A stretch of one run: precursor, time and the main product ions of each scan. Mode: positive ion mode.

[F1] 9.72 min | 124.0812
Ion m/z|intensity
84.043|1000
83.059|736
82.066|604
107.064|547
82.941|453

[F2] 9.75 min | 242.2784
Ion m/z|intensity
172.979|1000
175.032|604
225.154|566
151.985|453
85.097|434
197.996|396
200.969|396
155.181|377

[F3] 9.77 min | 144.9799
Ion m/z|intensity
121.966|1000
144.980|251
131.960|132
123.963|26
122.972|16
121.939|14
103.956|12
126.964|11

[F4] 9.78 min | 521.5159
Ion m/z|intensity
264.272|1000
226.955|532
216.923|415
218.918|380
236.242|351
82.947|345
327.132|269
252.872|263
184.886|240
318.960|234
90.979|216
371.176|211
163.844|205
398.046|187
519.340|164
186.890|158
296.980|158
457.338|158
227.950|152
183.997|146
480.984|140
125.079|135

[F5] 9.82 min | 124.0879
Ion m/z|intensity
124.087|1000
83.059|16

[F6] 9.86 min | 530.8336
Ion m/z|intensity
226.951|1000
158.965|268
90.977|132
227.958|66
160.972|48
259.094|46
81.029|45
229.887|37
493.252|37
307.306|35
90.911|34
123.042|34
326.940|34
451.990|34
91.123|32
95.940|32
190.970|32
239.980|32
263.956|32
190.898|31
272.818|30
331.938|30

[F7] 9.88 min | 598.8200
Ion m/z|intensity
226.953|1000
158.964|740
362.927|341
294.939|216
90.977|182
563.860|159
227.953|132
166.074|125
302.820|118
460.872|115
295.950|108
266.902|105
371.215|105
465.077|98
326.997|91
595.476|91
285.939|84
506.947|84
401.340|81
242.947|78
596.865|78
462.945|74

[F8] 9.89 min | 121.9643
Ion m/z|intensity
121.966|1000
94.067|83

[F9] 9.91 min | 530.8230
Ion m/z|intensity
226.954|1000
158.964|299
90.976|176
200.955|59
207.967|45
359.972|43
294.943|40
460.894|39
139.077|36
226.904|36
218.914|35
249.116|35
528.478|35
252.877|33
284.837|33
362.937|33
528.962|33
135.115|32
190.017|32
256.030|32
295.150|32
195.972|30

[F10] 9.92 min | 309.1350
Ion m/z|intensity
309.135|1000
274.181|83
184.893|81
90.965|73
140.972|73
307.149|62
249.229|59
307.181|59
107.965|56
158.960|56
226.942|54
307.282|54
214.082|48
263.953|48

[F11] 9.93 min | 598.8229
Ion m/z|intensity
226.953|1000
158.966|504
362.923|475
294.941|224
90.976|203
226.906|183
595.379|150
370.960|106
367.231|97
195.967|94
352.825|94
371.906|94
578.530|94
256.047|91
258.960|91
462.870|91
468.971|91
226.854|83
564.359|83
463.112|80
175.138|74
298.314|74

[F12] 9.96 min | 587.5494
Ion m/z|intensity
587.555|1000
226.953|367
216.926|187
422.881|173
255.059|160
284.887|153
227.955|143
319.002|137
555.417|127
309.297|110
352.881|107
458.977|100
584.304|100
370.792|97
123.093|93
381.032|90
317.094|80
148.913|77
158.971|77
216.097|77
220.978|77
307.966|77

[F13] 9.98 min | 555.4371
Ion m/z|intensity
555.439|1000
327.230|241
273.181|224
552.640|174
553.349|156
226.953|143
328.226|121
158.966|106
553.853|98
216.925|71
553.417|61
551.630|58
420.892|57
270.987|54
553.647|51
515.011|50
218.911|48
218.892|45
348.988|41
80.948|39
200.955|38
421.884|35

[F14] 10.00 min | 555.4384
Ion m/z|intensity
555.441|1000
327.227|215
552.635|202
226.953|161
273.179|136
553.349|120
216.926|69
352.901|58
553.858|51
553.437|49
299.203|48
553.623|46
435.167|43
486.976|43
321.863|42
314.206|41
498.400|41
552.568|40
537.414|39
543.982|39
552.137|39
218.911|37

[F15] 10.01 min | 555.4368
Ion m/z|intensity
555.435|1000
327.226|296
553.355|154
552.641|146
90.976|139
553.851|115
226.959|102
362.916|102
422.972|102
299.356|91
294.940|85
328.237|83
553.491|83
352.802|80
487.117|78
551.636|72
384.935|70
179.033|63
409.077|61
482.888|61
352.979|59
410.919|57

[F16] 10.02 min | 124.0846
Ion m/z|intensity
124.087|1000
83.060|23
115.851|12
96.058|8

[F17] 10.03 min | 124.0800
Ion m/z|intensity
83.058|1000
84.086|507
122.058|480
107.058|387

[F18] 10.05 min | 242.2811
Ion m/z|intensity
242.285|1000
175.039|62
90.975|59
85.103|50
107.962|40
199.098|37
90.962|29
137.074|28
198.996|27
202.110|25
154.975|24
202.135|24
135.993|23
79.052|19
175.960|19

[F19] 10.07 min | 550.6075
Ion m/z|intensity
298.349|1000
299.354|574
345.230|292
158.957|256
200.960|236
534.511|226
265.273|169
116.081|164
264.264|164
295.146|164
226.955|159
410.958|154
516.546|154
547.390|154
291.030|149
315.005|149
233.024|144
214.991|138
392.064|133
368.976|128
547.052|128
548.391|128

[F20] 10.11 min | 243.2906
Ion m/z|intensity
243.288|1000
107.966|854
85.101|233
131.071|160
87.977|147
106.948|147
90.974|140
216.132|140
117.977|127
175.029|127

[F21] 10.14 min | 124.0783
Ion m/z|intensity
83.055|1000
110.090|509
116.973|373

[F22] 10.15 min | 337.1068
Ion m/z|intensity
337.105|1000
135.000|141
226.961|88
269.001|75
226.885|63
184.886|62
116.062|42
100.074|41
202.084|36
335.212|34
132.987|32
267.108|32
112.013|31
169.031|28
335.301|28

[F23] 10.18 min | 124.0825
Ion m/z|intensity
83.060|1000
80.008|248
122.058|207
106.049|160
107.061|154
122.083|124

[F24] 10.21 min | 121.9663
Ion m/z|intensity
121.965|1000
122.094|291
122.078|156
122.060|148
120.984|110
121.906|105

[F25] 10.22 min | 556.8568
Ion m/z|intensity
158.965|1000
226.947|949
553.842|872
80.937|782
353.909|756
420.880|615
90.975|539
489.979|513
352.908|500
443.956|461
218.914|436
190.027|423
216.925|385
329.244|372
516.987|372
417.983|359
424.197|359
319.032|333
101.071|321
362.861|308
432.930|308
352.809|295

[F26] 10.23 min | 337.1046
Ion m/z|intensity
337.106|1000
132.985|92
200.948|61
335.309|61
100.037|46
172.978|46
277.171|42
135.000|40
270.971|40
296.977|40
268.998|39
265.094|31

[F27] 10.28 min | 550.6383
Ion m/z|intensity
298.349|1000
226.956|629
80.946|435
243.940|435
276.950|379
504.100|339
227.947|322
107.966|266
320.866|266
483.141|250
231.059|234
90.977|226
299.051|218
492.451|218
423.239|210
322.256|202
379.990|202
482.204|202
267.098|194
377.873|194
547.497|194
291.125|185

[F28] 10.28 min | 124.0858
Ion m/z|intensity
124.087|1000
100.945|12
83.061|10
108.053|9

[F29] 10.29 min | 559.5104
Ion m/z|intensity
226.953|1000
158.966|802
420.889|667
352.893|523
556.849|442
302.202|396
476.865|369
557.295|315
406.799|306
350.981|297
444.943|279
255.056|270
446.879|261
227.058|252
286.986|252
532.994|225
552.991|225
422.923|216
290.965|207
324.006|207
328.326|207
493.012|207

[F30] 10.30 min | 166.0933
Ion m/z|intensity
124.088|1000
125.082|277
125.059|218
149.075|154
125.112|144
95.050|124
109.075|119
148.092|104
83.057|99
107.011|89
121.088|79

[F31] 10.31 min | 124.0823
Ion m/z|intensity
124.086|1000
83.062|17
84.063|8

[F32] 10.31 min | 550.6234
Ion m/z|intensity
550.628|1000
298.350|83
508.996|31
299.351|28
547.354|25
90.977|23
548.605|23
414.990|19
344.073|18
417.222|18
108.091|18
345.243|17
296.327|16
274.888|15
358.144|15
482.995|15
380.934|15
190.971|14
280.995|14
418.834|14
481.267|13
530.314|13

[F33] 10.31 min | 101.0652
Ion m/z|intensity
83.084|1000

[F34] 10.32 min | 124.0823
Ion m/z|intensity
83.058|1000
82.048|500
107.061|265

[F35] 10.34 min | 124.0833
Ion m/z|intensity
124.087|1000
83.059|28
107.061|25
84.062|9

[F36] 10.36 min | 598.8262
Ion m/z|intensity
226.953|1000
158.963|417
90.976|251
294.940|210
596.386|172
430.923|153
362.933|150
226.899|104
124.085|93
513.972|90
397.029|82
195.967|79
414.935|79
214.995|76
597.323|74
156.948|71
213.976|71
347.012|68
431.085|65
596.876|65
504.938|63
99.041|60

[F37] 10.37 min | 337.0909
Ion m/z|intensity
152.003|1000
335.190|837
132.988|613
133.981|592
256.266|490
199.001|469
235.110|469
284.277|469
268.998|429
335.095|429
167.923|408
270.929|388
291.179|388
203.066|367
269.071|367
190.890|347

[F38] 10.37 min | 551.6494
Ion m/z|intensity
298.342|1000
226.954|269
299.349|264
298.305|194
176.963|136
412.993|120
346.976|116
512.996|107
548.541|107
216.908|103
548.344|103
181.107|99
90.976|95
151.014|95
315.187|95
264.266|87
303.106|87
549.128|87
123.040|83
213.054|83
349.128|83
480.193|83

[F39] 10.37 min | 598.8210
Ion m/z|intensity
226.950|1000
158.965|462
362.922|337
90.977|230
294.936|207
430.908|191
326.984|99
488.985|97
462.894|89
336.890|79
555.895|71
243.935|66
573.324|64
226.916|61
240.031|61
552.943|61
209.077|59
236.980|59
328.238|56
431.910|56
530.957|56
326.956|54

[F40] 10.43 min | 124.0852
Ion m/z|intensity
124.086|1000
109.089|13
94.065|9
83.061|8
84.075|7

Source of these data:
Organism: Homo sapiens
MS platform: impact
Preparation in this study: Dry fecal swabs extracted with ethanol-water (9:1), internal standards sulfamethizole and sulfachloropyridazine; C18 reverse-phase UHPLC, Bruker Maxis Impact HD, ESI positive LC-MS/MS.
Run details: material: feces; extract: ethanol-water (9:1); clinical group: healthy; time: day 12; method: C18 reverse phase, ESI positive, Maxis Impact HD
Data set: Malawi Legume Study
Keywords: Stool, metabolomics
